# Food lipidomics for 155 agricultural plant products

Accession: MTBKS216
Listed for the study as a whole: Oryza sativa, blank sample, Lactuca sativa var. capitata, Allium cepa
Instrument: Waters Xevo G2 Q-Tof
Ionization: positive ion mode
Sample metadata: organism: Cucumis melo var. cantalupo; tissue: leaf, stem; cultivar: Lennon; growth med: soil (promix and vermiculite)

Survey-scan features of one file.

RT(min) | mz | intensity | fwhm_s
9.11 | 427.385 | 7.0e2 | 2
9.11 | 693.446 | 5.7e2 | 2
9.11 | 690.516 | 7.7e2 | 1
9.11 | 411.396 | 6.9e2 | 3
9.11 | 423.393 | 6.2e2 | 3
9.11 | 392.286 | 5.7e2 | 4
9.11 | 450.351 | 5.6e2 | 2
9.11 | 1024.904 | 4.2e2 | 5
9.11 | 894.534 | 4.0e2 | 3
9.11 | 853.797 | 3.9e2 | 3
9.11 | 1064.887 | 3.7e2 | 3
9.11 | 891.816 | 3.3e2 | 8
9.12 | 928.826 | 1.4e3 | 2
9.12 | 392.278 | 6.0e2 | 2
9.12 | 748.662 | 5.8e2 | 2
9.12 | 945.875 | 5.1e2 | 2
9.12 | 1018.799 | 4.4e2 | 2
9.12 | 749.678 | 3.9e2 | 2
9.12 | 871.572 | 1.3e3 | 4
9.12 | 758.556 | 5.4e2 | 2
9.13 | 916.838 | 3.9e2 | 4
9.13 | 824.773 | 3.5e2 | 3
9.13 | 137.108 | 3.3e2 | 2
9.13 | 756.540 | 7.1e2 | 2
9.13 | 690.490 | 6.1e2 | 3
9.13 | 790.755 | 4.3e2 | 2
9.13 | 198.156 | 3.5e2 | 2
9.13 | 714.680 | 6.0e2 | 1
9.13 | 810.779 | 5.7e2 | 1
9.13 | 838.789 | 4.5e2 | 2
9.14 | 710.473 | 4.7e2 | 3
9.14 | 573.501 | 4.4e2 | 1
9.14 | 978.818 | 3.4e2 | 2
9.14 | 190.960 | 1.0e3 | 11
9.14 | 992.853 | 6.5e2 | 1
9.14 | 933.838 | 5.4e2 | 2
9.14 | 142.125 | 4.9e2 | 5
9.15 | 748.690 | 9.0e2 | 3
9.15 | 780.556 | 6.7e2 | 3
9.15 | 756.575 | 6.5e2 | 2
